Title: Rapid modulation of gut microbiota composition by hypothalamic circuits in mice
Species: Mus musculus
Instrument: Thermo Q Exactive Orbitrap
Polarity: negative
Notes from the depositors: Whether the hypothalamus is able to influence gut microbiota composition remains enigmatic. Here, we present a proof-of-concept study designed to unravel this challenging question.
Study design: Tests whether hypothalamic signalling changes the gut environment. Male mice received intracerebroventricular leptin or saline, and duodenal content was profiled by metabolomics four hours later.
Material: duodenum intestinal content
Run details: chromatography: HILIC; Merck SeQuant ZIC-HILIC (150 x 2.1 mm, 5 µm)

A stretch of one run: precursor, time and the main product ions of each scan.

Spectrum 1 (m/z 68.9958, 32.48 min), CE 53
69.009,100

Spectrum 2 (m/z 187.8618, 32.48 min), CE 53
181.816,13
159.880,39
141.869,61
118.927,14
78.114,15
61.988,100
50.992,10

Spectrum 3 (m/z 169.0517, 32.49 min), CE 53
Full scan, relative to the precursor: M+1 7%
169.052,65
115.039,56
91.989,63
83.014,100

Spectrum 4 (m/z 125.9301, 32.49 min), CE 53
125.931,100
120.448,33
95.872,27
91.992,40
70.126,25
67.110,23

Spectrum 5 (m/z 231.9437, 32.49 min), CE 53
99.927,10
91.990,7
85.021,4
84.941,4
79.055,5
61.988,100

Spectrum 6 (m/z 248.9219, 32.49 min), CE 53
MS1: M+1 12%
169.087,28
132.191,28
99.927,100
95.823,24
80.823,27
61.988,27
51.566,22

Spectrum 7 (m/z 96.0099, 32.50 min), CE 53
96.010,46
68.915,13
68.014,100
50.003,53

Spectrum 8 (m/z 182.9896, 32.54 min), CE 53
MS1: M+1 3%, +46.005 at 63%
112.987,27
68.996,100

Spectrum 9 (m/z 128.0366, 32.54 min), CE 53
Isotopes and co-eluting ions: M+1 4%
128.037,100
62.880,18
59.587,14

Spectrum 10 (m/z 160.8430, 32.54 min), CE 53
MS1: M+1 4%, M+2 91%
160.844,100
139.790,17
113.340,14
113.154,16
88.576,16
82.182,13
77.153,13
70.491,13
60.196,12
53.228,13

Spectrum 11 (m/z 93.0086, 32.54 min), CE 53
93.010,100
65.998,20
65.015,68
64.007,31

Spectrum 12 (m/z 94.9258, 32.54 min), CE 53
94.926,100
91.991,80
51.483,38

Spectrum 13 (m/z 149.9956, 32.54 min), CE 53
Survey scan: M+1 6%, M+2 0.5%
91.990,100
82.823,42
79.368,48
65.004,48
59.210,50

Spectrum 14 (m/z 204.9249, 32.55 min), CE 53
91.993,11
79.958,8
77.899,7
61.988,100

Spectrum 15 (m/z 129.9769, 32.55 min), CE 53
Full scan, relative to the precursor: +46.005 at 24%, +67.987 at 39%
118.969,11
91.912,10
61.988,100
54.921,10

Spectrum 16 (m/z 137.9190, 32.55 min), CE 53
91.992,17
77.904,13
64.093,12
61.988,100
61.900,13
57.063,11
53.903,11

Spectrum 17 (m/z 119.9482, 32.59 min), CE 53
61.988,100

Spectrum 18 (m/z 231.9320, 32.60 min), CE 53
133.932,6
129.831,6
99.927,15
91.990,9
72.023,5
61.988,100
50.942,5

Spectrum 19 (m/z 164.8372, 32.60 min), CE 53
164.838,44
120.999,31
91.989,58
61.988,100

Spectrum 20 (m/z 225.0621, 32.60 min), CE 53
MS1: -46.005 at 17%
133.803,86
126.685,84
122.602,78
120.482,75
91.993,100
87.892,84
71.938,88
69.444,64
63.733,76
60.490,72
57.813,70
57.131,76
52.361,90

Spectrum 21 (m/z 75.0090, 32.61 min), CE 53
75.009,100
53.517,20
52.618,21

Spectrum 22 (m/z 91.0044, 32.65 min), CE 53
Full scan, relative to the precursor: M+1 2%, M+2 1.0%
78.169,100
63.753,70
57.433,79
55.325,68
50.821,82

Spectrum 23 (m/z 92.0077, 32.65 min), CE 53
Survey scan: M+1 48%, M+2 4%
64.717,91
61.455,82
61.307,100
52.592,81

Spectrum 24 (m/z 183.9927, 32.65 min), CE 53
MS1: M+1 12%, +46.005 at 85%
113.990,18
112.987,11
69.999,64
68.996,100

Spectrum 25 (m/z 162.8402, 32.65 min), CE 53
162.840,15
61.988,100

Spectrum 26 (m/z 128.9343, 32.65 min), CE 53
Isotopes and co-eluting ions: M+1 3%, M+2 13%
114.461,10
95.394,10
91.319,11
84.944,100
55.456,9

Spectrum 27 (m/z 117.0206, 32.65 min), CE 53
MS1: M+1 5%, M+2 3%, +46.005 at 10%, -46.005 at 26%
117.021,37
99.927,58
91.991,20
90.011,15
73.030,100

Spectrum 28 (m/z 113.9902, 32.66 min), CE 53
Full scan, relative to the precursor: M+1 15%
91.993,88
69.999,81
68.996,100
54.034,27

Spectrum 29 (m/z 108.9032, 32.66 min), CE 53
104.076,83
95.489,100
79.823,75

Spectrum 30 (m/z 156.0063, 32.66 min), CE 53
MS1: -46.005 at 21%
102.667,73
98.789,78
91.992,100
91.553,83
84.636,79
59.526,86
57.976,86
52.880,64
51.088,70
